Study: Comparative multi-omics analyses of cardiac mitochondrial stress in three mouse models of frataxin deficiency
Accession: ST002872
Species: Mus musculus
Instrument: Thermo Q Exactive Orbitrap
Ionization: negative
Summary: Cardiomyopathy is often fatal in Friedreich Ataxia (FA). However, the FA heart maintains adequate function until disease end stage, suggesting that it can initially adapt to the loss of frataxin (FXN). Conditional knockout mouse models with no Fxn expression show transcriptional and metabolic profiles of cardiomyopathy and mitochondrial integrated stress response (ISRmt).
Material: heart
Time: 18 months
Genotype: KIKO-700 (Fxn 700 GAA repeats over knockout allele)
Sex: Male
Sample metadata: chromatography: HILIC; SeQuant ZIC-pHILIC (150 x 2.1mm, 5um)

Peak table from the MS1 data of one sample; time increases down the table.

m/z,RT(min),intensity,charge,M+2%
456.847,13.64,1.3e4,-,-
154.993,13.64,1.3e4,-,-
423.022,13.66,7.1e4,-,-
306.940,13.66,5.5e4,-,-
288.084,13.66,4.8e4,-,-
228.996,13.66,3.8e4,-,-
326.973,13.66,2.9e4,-,-
135.025,13.66,2.7e4,-,-
243.062,13.66,2.0e4,-,-
172.098,13.66,1.8e4,-,-
415.037,13.66,1.7e4,-,-
263.976,13.66,1.5e4,-,-
195.906,13.66,1.2e4,-,-
338.066,13.68,8.8e4,-,-
261.073,13.68,2.8e4,-,-
121.004,13.68,1.4e4,-,-
160.040,13.70,2.1e4,-,-
175.036,13.70,1.4e4,-,-
286.033,13.72,2.0e4,-,-
253.093,13.72,1.7e4,-,-
272.000,13.74,5.4e4,-,-
392.077,13.74,1.6e4,-,-
247.166,13.77,3.0e4,-,-
587.979,13.77,2.7e4,-,-
200.056,13.77,1.4e4,-,-
121.041,13.79,2.6e4,-,-
119.031,13.79,1.5e4,-,-
173.009,13.79,1.4e4,-,-
709.121,13.83,1.4e5,1,11
731.104,13.83,9.7e4,1,-
282.029,13.83,5.2e4,-,-
829.080,13.83,4.0e4,1,-
753.085,13.83,4.0e4,1,-
807.097,13.83,1.6e4,-,-
851.061,13.83,1.6e4,-,-
775.066,13.83,1.5e4,-,-
106.041,13.83,1.3e4,-,-
197.046,13.83,1.3e4,-,-
306.067,13.85,1.4e5,2,-
655.109,13.85,4.2e4,-,-
